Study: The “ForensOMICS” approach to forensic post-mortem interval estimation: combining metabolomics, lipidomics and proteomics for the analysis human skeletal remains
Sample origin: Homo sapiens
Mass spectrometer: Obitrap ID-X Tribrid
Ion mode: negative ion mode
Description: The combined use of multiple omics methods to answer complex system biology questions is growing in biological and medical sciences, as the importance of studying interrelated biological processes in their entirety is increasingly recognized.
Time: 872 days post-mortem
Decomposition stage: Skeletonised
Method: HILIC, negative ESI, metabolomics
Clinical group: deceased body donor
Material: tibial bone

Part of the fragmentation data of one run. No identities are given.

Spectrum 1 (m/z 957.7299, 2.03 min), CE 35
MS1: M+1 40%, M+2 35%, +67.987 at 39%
mz = 299.2574 635.4835 317.2079 621.5045 619.4879 319.2244 295.2265 301.2129 297.2423 279.2308 657.4655 335.2181 639.4526 437.6870 321.2413 686.0243 449.8015 299.1971 539.3094 318.2112 270.8377 316.1853 275.7274 251.2363 178.0075 156.8416 161.1413 126.0949 123.9591
Height = 999 646 610 523 261 189 170 130 129 118 109 93 76 73 67 65 60 56 55 54 54 54 51 51 50 48 41 39 36

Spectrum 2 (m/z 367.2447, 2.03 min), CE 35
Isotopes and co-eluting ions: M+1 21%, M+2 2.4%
mz = 299.2578 367.2449 321.2414 319.2241 281.2471 141.1277 253.2525 297.2420
Height = 999 297 96 26 16 14 11 11

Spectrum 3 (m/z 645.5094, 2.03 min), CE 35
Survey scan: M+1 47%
mz = 295.2264 299.2576 347.2576 345.2416 645.5031 305.2141 297.2419 313.2372 323.2573 329.2476 155.1431 388.2512 609.4714 251.2372 607.4559 305.2466 319.2291 311.2215 195.1382 277.2158 183.1017 283.2420 235.1691 327.2317 339.1981
Height = 999 216 200 180 108 98 96 61 53 48 44 33 27 27 23 22 18 18 16 16 13 12 12 11 10

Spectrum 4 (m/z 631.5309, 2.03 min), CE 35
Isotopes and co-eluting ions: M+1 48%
mz = 299.2578 295.2266 317.2090 297.2422 319.2286 388.2513 335.2202 298.2456 311.2214 281.2477 305.2146
Height = 999 41 40 36 32 22 19 17 15 13 11

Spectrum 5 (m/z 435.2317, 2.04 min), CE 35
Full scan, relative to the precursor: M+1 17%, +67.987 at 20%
mz = 299.2576 367.2448 112.9850 281.2470 129.1025 319.2238 299.0241 321.2396 299.2777 282.9935 295.2262 139.0062 297.2422 335.2582 317.6613 65.0524 361.6645 94.8875 391.3228 348.0087 297.9817 147.0161
Height = 999 795 335 63 62 43 43 43 32 28 24 22 20 19 17 17 17 15 15 15 15 13

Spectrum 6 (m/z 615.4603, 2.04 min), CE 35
mz = 319.2295 296.2298 300.2611 295.2263 299.2576 297.2330 301.2639 104.9989 615.4564 317.2094 313.2371 155.1434 314.2405 79.9569 315.2513 293.2109 156.1476 331.3852 537.3814 537.2598 435.1452 321.2409
Height = 999 967 873 841 561 535 447 337 250 82 72 70 62 42 41 37 31 30 28 28 28 27

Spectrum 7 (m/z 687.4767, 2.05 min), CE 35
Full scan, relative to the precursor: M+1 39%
mz = 299.2574 297.2417 619.4894 367.2447 365.2289 400.2834 286.1795 319.2261 305.2138 387.2531 321.2392 295.2258 144.0445 279.2315 317.2077 339.1971 164.0703 355.2837 388.2505 303.8042 155.1066 574.5179 311.2213 302.8481 320.2316 413.1072
Height = 999 656 528 489 467 230 172 94 78 71 51 44 34 31 30 28 27 26 25 23 22 21 21 20 19 18

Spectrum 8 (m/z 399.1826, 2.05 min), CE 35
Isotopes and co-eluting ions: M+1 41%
mz = 399.1825 116.9278 381.1721 100.9329 99.9251 115.9200 363.1612 395.1509 337.1831 282.0548 84.9381 171.1016 253.2153 353.2889 381.1447 335.2684 335.1677 351.1602 301.9308 300.3180 94.9534 317.1566 207.0229 129.0879 109.9093 319.1708 252.2062
Height = 999 395 268 118 92 66 39 37 30 30 28 21 19 18 18 16 15 15 10 10 10 10 10 10 9 9 9

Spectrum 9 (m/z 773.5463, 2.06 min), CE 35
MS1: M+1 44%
mz = 473.2802 457.2491 299.2571 205.1583 474.2838
Height = 999 20 18 12 10

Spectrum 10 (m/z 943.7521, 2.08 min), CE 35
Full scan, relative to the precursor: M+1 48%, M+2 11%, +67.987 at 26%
mz = 299.2574 621.5040 319.2255 321.2392 629.4379 643.4847 943.7544 297.2435 300.2604 311.2209 299.2369
Height = 999 902 102 74 24 22 16 12 12 11 11

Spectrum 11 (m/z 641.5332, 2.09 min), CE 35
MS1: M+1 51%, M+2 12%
mz = 323.2576 299.2577 319.2297 341.2681 327.2160 295.2265 341.2878 340.2840 171.1018 345.2265 297.2422 130.0867 311.2217 340.2024 341.1941 505.3182 300.2608 293.2109 279.2684 201.1119 605.4374 595.3692 209.1173 309.2420 305.2144 291.1957 463.2711 165.1275 211.1328
Height = 999 364 201 60 54 44 42 31 27 25 19 19 18 17 16 15 15 15 15 13 13 12 12 12 11 11 11 10 10

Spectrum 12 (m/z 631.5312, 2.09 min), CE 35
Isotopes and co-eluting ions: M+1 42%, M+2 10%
mz = 299.2578 297.2421 319.2271
Height = 999 11 10

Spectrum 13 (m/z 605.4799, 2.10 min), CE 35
mz = 305.2141 293.2108 311.2212 171.1018 79.9568 329.2319 211.1329 185.1173 309.2057 291.1961 295.2267 197.1173 275.2006 113.0966 587.4281 139.1122
Height = 999 458 360 48 38 37 33 30 19 17 15 13 13 13 10 10

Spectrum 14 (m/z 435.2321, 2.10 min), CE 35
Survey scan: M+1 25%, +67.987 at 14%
mz = 299.2577 367.2449 112.9850 277.2159 321.2399 319.2241 320.2578 281.2475 114.0554 391.3286 417.3350 185.1176 299.0256 299.2377 157.0860 96.9597 297.2424 301.0046 177.1197
Height = 999 772 325 67 48 45 35 33 28 27 23 20 17 15 14 14 13 12 10

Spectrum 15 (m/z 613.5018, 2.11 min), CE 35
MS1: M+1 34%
mz = 295.2265 299.2578 313.2371 313.1991 312.1958 251.2368 331.2658 270.1850 155.1432 170.0602 271.1885 225.0064 223.0271 183.1017 144.0451 313.2732 300.2607 183.1743 277.2161 137.0966
Height = 999 822 85 75 65 59 43 29 29 27 22 17 15 13 13 13 12 12 12 12

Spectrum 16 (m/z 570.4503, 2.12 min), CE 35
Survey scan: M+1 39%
mz = 270.1851 299.2579
Height = 999 54

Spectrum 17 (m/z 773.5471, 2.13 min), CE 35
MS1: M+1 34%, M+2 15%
mz = 473.2802 299.2574 367.2441 457.2480 473.2397
Height = 999 67 34 22 13

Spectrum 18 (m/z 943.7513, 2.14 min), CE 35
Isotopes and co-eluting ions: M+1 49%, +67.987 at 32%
mz = 621.5044 299.2574 319.2252 321.2393 943.7487 643.4857 299.2368 281.2480
Height = 999 911 89 70 33 17 14 13

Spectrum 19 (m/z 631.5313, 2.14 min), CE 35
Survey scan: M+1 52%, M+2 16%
mz = 299.2578 297.2422
Height = 999 12

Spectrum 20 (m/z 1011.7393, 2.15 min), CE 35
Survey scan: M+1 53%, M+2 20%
mz = 299.2574 621.5049 367.2448 321.2392 689.4920 319.2236 598.1473 281.2471 787.7736 368.8230 631.1708 278.2474 640.1368 572.1200 252.8538 381.2554 207.1473 331.7615 243.1419 185.2338 99.1045 104.9406 115.9005 99.1323
Height = 999 618 417 65 59 49 42 39 34 32 32 32 31 31 31 30 30 30 28 27 21 19 17 16

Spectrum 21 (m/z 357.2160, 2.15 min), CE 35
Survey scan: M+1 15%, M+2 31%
mz = 357.2163 299.2578 311.2577 297.2420 311.2218 61.9878 215.0457 293.2112 321.2414 293.2475 155.1072 114.8922 108.9449 247.9656
Height = 999 604 583 348 96 81 69 69 65 59 37 31 29 29

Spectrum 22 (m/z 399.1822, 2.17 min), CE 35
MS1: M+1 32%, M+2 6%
mz = 399.1824 116.9278 381.1721 100.9329 99.9251 115.9200 395.1523 353.2873 282.0549 84.9381 363.1617 335.1672 337.1824 297.2427 156.9223 347.1308 355.2955 220.8149 259.2395 236.9055 199.0540 68.9134 333.2462 178.0792
Height = 999 439 286 135 108 65 55 47 40 34 27 26 24 24 20 16 15 14 13 12 12 11 11 11

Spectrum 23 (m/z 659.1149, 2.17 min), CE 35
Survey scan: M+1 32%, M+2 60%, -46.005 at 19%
mz = 225.0065 223.0273 299.0251 373.0440 91.0214 480.2955 357.0126 299.2577 613.3945 165.0401 481.2976 239.0585 612.3915 325.2729 282.9935 358.3036 375.0226 326.2764 311.2221 149.0086 313.0777 300.2612 613.5226 331.2660 297.0450 284.9732 623.4504 295.2264 640.5186 376.2420 383.2951 638.6192 601.6412 135.1042 243.0159 135.0329
Height = 999 910 865 715 710 527 497 470 434 426 364 275 221 211 188 172 147 139 131 130 128 110 105 99 95 95 89 87 82 70 69 68 68 64 63 62

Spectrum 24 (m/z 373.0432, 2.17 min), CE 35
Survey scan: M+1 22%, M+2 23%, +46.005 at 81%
mz = 357.0124 225.0066 327.2790 309.2414 358.9924 91.0216 299.2582 373.0443 329.2784 334.8607 340.6740 217.8908 128.1663 287.0118 243.1016 65.9110 77.9933 76.9073
Height = 999 442 425 355 279 255 211 203 122 119 117 112 108 106 103 101 97 96

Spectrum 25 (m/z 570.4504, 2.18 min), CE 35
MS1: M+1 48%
mz = 270.1850 299.2578 392.2353 570.4474 524.3314
Height = 999 57 20 15 14

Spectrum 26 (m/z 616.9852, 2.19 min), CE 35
mz = 319.2296 480.2953 570.3455 84.9902 481.2983 375.2375 571.3478 304.1914 462.2856 376.2421 554.3105 293.2108 155.0770 92.0178 245.8532 275.8779 347.3376 116.0557 222.1599 236.8842 96.8728 220.7616 283.2129
Height = 999 796 543 384 242 169 169 166 106 93 89 85 78 74 71 71 71 70 66 66 66 66 65

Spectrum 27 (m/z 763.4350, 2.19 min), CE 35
mz = 763.4360 299.2574 627.5164 441.1885 463.1693 461.1545 319.2246 701.5302 473.6731 559.1284 670.8447 624.4476 217.2280 435.8265 317.2108 172.9350 125.1563 113.9628 95.9982 93.9544 94.9371 94.0909
Height = 999 700 639 443 411 386 277 223 190 185 184 179 168 165 159 146 132 112 97 84 83 79

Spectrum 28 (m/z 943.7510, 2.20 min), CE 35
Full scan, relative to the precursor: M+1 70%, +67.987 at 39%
mz = 299.2576 621.5052 319.2273 858.2718 321.2393 606.1775 644.8579 333.2457 218.9202 454.8799 186.0889 223.2603 185.1283 117.8592 108.0894 110.0836 104.0823
Height = 999 672 135 92 85 73 72 72 70 68 66 63 59 58 41 38 37

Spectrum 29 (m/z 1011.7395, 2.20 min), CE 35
mz = 299.2573 621.5057 367.2443 753.5527 364.3144 256.0490 287.7514 350.4128 456.3427 254.0615 243.2418 133.0786 102.0256 108.9263 110.1376
Height = 999 479 416 272 271 234 232 227 225 218 210 184 169 150 139

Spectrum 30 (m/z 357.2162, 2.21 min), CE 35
mz = 297.2421 311.2576 357.2160 299.2574 311.2208 293.2112 279.2306 333.2090 235.7519 61.9878 139.0336
Height = 999 343 298 143 66 48 42 35 32 30 27

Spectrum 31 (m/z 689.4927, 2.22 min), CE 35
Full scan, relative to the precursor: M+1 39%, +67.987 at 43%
mz = 299.2574 367.2447 621.5059 357.2991 297.2412 299.0256 553.3356 392.3153 319.2249 223.0268 643.3789 321.2397 300.2607 284.8300 459.1198 375.2441 292.9445 189.8275
Height = 999 488 356 164 105 90 88 86 80 80 78 66 53 51 51 46 46 45

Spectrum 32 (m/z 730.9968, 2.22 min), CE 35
mz = 134.9877 462.2877 684.4352 552.3389 594.3853 220.9881 553.3361 673.6286 290.1207 403.6839 702.3998 598.8477 237.8380
Height = 999 283 252 244 175 139 64 57 56 52 51 51 49

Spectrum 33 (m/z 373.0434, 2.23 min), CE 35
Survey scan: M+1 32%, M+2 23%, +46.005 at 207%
mz = 357.0122 91.0216 225.0066 358.9904 327.2873 373.0435 326.2777 208.9756 282.9948 301.0042 266.9625 299.2569 278.8024 255.8782 91.1084 260.9525 63.0054
Height = 999 585 432 351 343 283 216 215 206 186 182 166 159 155 147 144 141

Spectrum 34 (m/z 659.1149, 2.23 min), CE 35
mz = 480.2955 481.2978 613.3947 223.0273 225.0065 373.0436 299.0252 612.3912 91.0215 357.0125 325.2732 295.2266 165.0400 326.2754 239.0587 375.2380 284.9720 462.2840 311.2216 347.2570 299.2573 376.2419 358.3028 313.0763 296.2306 282.9937 319.2277 199.1342 637.5869 478.2808 205.9652 528.1255
Height = 999 760 694 618 481 445 394 350 347 302 255 210 201 188 160 154 131 129 124 119 106 100 99 96 88 80 76 75 70 69 68 63

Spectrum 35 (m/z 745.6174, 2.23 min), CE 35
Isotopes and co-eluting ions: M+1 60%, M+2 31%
mz = 299.2574 297.2418 631.4532 311.2205 609.4726 112.9850 365.2296 677.4568 379.2085 262.1315 279.2306 285.0806 468.2238 253.2156 506.5462 621.3856 171.1015 306.2398 391.1958 96.9594 274.8739 447.6700 227.0252 157.8023 271.0705 158.2078 104.9885 121.9800 117.8719 101.1153 84.9790
Height = 999 202 159 78 74 64 49 49 43 37 35 34 32 32 31 31 30 30 30 29 28 27 27 25 24 20 19 18 16 15 11

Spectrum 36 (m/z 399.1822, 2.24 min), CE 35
mz = 399.1827 116.9281 108.0545 79.9382 133.1513 153.1241
Height = 999 829 357 352 313 297

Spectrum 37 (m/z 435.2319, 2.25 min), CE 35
mz = 299.2578 367.2451 417.3358 321.2417 112.9851 279.2316 277.2161 297.2429 335.2579 389.2864 113.0962 185.1179 295.2264 155.0709 381.2646 203.0637 165.0396 220.9594 95.9378 135.1601
Height = 999 924 871 680 386 164 152 150 129 123 109 104 103 79 73 68 67 62 62 57

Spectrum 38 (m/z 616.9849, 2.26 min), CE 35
mz = 480.2955 570.3455 481.2975 571.3494 462.2851 375.2375 304.1913 102.8649 277.2831 159.1426 202.9166 550.4216
Height = 999 482 265 189 180 135 80 69 60 59 55 51

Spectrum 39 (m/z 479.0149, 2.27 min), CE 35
mz = 253.2161 321.2041 308.0413 214.8465 157.8294 143.0560
Height = 999 255 241 223 206 197

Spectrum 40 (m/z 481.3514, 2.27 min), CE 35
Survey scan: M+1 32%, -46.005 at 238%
mz = 151.0757 435.3454 481.3576 279.2316 321.2415 253.2152 417.3366 296.2311 465.3448 297.2415 419.3533 300.3547 113.0966 138.8180 220.2329 76.8861
Height = 999 962 961 813 514 448 432 390 383 374 323 313 309 300 300 289
